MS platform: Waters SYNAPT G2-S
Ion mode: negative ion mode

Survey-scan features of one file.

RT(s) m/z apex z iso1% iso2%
525 269.176 2.6e2 - - -
525 685.434 2.5e2 - - -
525 285.133 2.3e2 - - -
525 777.535 2.0e2 - - -
528 1018.666 4.6e2 - - -
528 1043.682 4.1e2 1 51 -
528 491.341 3.6e2 - - -
528 600.382 3.4e2 - - -
528 554.263 3.2e2 - - -
528 223.133 3.0e2 - - -
528 323.153 2.7e2 - - -
528 968.669 2.7e2 - - -
528 660.406 2.4e2 - - -
528 350.127 2.3e2 - - -
528 187.134 2.1e2 - - -
531 395.262 4.6e2 - - -
531 412.192 4.4e2 - - -
531 773.490 3.4e2 - - -
531 943.652 3.3e2 - - -
531 277.182 3.1e2 - - -
531 325.165 3.1e2 - - -
531 731.443 2.9e2 - - -
531 298.131 2.9e2 - - -
531 130.992 2.8e2 - - -
531 469.285 2.7e2 - - -
531 295.184 2.5e2 - - -
531 533.386 2.3e2 - - -
531 687.433 2.3e2 - - -
531 499.365 2.2e2 - - -
531 527.318 2.1e2 - - -
531 378.157 2.0e2 - - -
534 613.397 4.5e2 - - -
534 600.379 3.4e2 - - -
534 966.571 3.3e2 - - -
534 267.233 3.2e2 - - -
534 627.458 2.9e2 - - -
534 642.382 2.9e2 - - -
534 285.244 2.6e2 - - -
534 617.359 2.5e2 - - -
534 354.204 2.3e2 - - -
534 181.053 2.2e2 - - -
537 885.551 5.6e2 - - -
537 741.498 5.4e2 1 39 -
537 243.196 3.3e2 - - -
537 217.111 3.1e2 - - -
537 327.256 2.9e2 - - -
537 196.062 2.9e2 - - -
537 287.187 2.8e2 - - -
537 159.894 2.4e2 - - -
537 185.082 2.3e2 - - -
537 239.094 1.9e2 - - -
540 840.579 6.3e2 - - -
540 775.552 5.7e2 - - -
540 349.241 2.9e2 - - -
543 806.414 4.0e2 - - -
543 889.578 3.8e2 - - -
543 467.412 3.4e2 - - -
543 342.200 3.4e2 - - -
543 441.202 2.6e2 - - -
543 176.961 2.2e2 - - -
546 345.138 2.7e2 - - -
546 134.047 2.7e2 - - -
546 193.089 2.6e2 - - -
546 310.930 2.4e2 - - -
546 275.166 2.1e2 - - -
550 598.508 3.2e2 - - -
550 212.979 2.4e2 - - -
550 379.216 2.3e2 - - -
550 481.334 2.0e2 - - -
554 914.557 4.2e2 - - -
554 429.154 3.2e2 - - -
554 258.054 2.7e2 - - -
557 774.487 3.7e2 - - -
557 353.162 3.0e2 - - -
557 838.563 2.7e2 - - -
557 322.215 2.3e2 - - -
557 599.382 2.2e2 - - -
557 291.080 2.2e2 - - -
557 411.221 2.1e2 - - -
560 337.183 2.9e2 - - -
560 226.801 2.8e2 - - -
560 197.992 2.7e2 - - -
560 229.145 2.5e2 - - -
560 339.178 2.4e2 - - -
560 181.051 2.4e2 - - -
563 341.143 4.3e2 - - -
563 750.547 3.9e2 - - -
563 102.957 2.9e2 - - -
563 279.126 2.6e2 - - -
563 251.018 2.3e2 - - -
563 465.321 2.1e2 - - -
566 889.586 6.6e2 - - -
566 189.933 3.9e2 - - -
566 367.359 3.1e2 - - -
566 441.202 2.6e2 - - -
566 533.387 2.6e2 - - -
566 313.106 2.4e2 - - -
566 258.050 2.3e2 - - -
566 253.078 2.0e2 - - -
569 1031.582 5.4e2 1 50 -
569 474.287 3.6e2 - - -
569 351.185 3.6e2 - - -
569 365.155 3.5e2 - - -
569 503.321 3.3e2 - - -
569 237.112 3.2e2 - - -
569 267.198 3.2e2 - - -
569 211.135 2.9e2 - - -
569 243.180 2.9e2 - - -
569 236.909 2.8e2 - - -
569 160.892 2.8e2 - - -
569 93.046 2.3e2 - - -
572 611.313 6.7e2 - - -
572 627.456 3.7e2 - - -
572 835.488 3.3e2 - - -
572 309.207 3.2e2 - - -
572 186.113 3.1e2 - - -
572 763.579 2.9e2 - - -
572 298.130 2.9e2 - - -
572 485.280 2.7e2 - - -
572 571.349 2.7e2 - - -
572 152.036 2.7e2 - - -
572 287.186 2.5e2 - - -
572 218.983 2.5e2 - - -
572 223.028 2.3e2 - - -
572 301.165 2.2e2 - - -
572 968.675 2.2e2 - - -
572 354.204 2.0e2 - - -
575 216.046 4.5e2 - - -
575 571.500 3.9e2 - - -
575 617.360 3.0e2 - - -
575 928.535 2.8e2 - - -
575 685.432 2.3e2 - - -
575 660.402 2.2e2 - - -
575 283.155 1.8e2 - - -
578 385.194 4.4e2 - - -
578 156.895 2.9e2 - - -
578 350.126 2.3e2 - - -
578 181.015 2.2e2 - - -
578 327.263 2.1e2 - - -
583 395.317 2.9e2 - - -
583 408.192 2.8e2 - - -
586 257.043 4.0e2 - - -
586 171.983 3.0e2 - - -
586 471.335 2.9e2 - - -
586 505.357 2.6e2 - - -
586 323.223 2.2e2 - - -
586 405.267 2.1e2 - - -
589 383.353 3.5e2 - - -
589 114.989 2.6e2 - - -
589 297.170 2.6e2 - - -
589 527.319 2.1e2 - - -
592 279.126 3.5e2 - - -
592 143.988 3.0e2 - - -
592 616.356 3.0e2 - - -
592 131.012 2.9e2 - - -
592 424.180 2.9e2 - - -
592 323.167 2.8e2 - - -
592 237.078 2.8e2 - - -
592 197.155 2.6e2 - - -
592 310.149 2.6e2 - - -
592 684.440 2.6e2 - - -
592 336.232 2.5e2 - - -
592 377.087 2.1e2 - - -
595 967.670 5.2e2 - - -
595 1018.666 4.4e2 - - -
595 161.013 3.8e2 - - -
595 171.102 2.9e2 - - -
595 1066.656 2.8e2 - - -
595 269.140 2.8e2 - - -
595 479.376 2.7e2 - - -
595 432.195 2.5e2 - - -
595 209.084 2.2e2 - - -
595 195.028 2.2e2 - - -
595 341.161 2.0e2 - - -
598 806.416 3.4e2 - - -
598 138.104 3.0e2 - - -
598 281.142 2.8e2 - - -
598 600.381 2.6e2 - - -
598 117.920 2.5e2 - - -
598 517.392 2.4e2 - - -
598 223.122 2.3e2 - - -
598 171.067 2.1e2 - - -
601 822.606 5.3e2 - - -
601 100.926 4.6e2 - - -
601 354.149 3.8e2 - - -
601 381.375 3.4e2 - - -
601 725.515 2.5e2 - - -
601 295.183 2.2e2 - - -
601 199.098 2.0e2 - - -
601 196.987 2.0e2 - - -
604 951.679 2.5e2 - - -
604 181.051 2.2e2 - - -
604 397.370 2.1e2 - - -
604 170.944 2.1e2 - - -
604 240.027 1.9e2 - - -
607 410.163 3.3e2 - - -
607 156.981 2.7e2 - - -
607 199.026 2.3e2 - - -
607 614.397 2.3e2 - - -
607 585.368 2.2e2 - - -
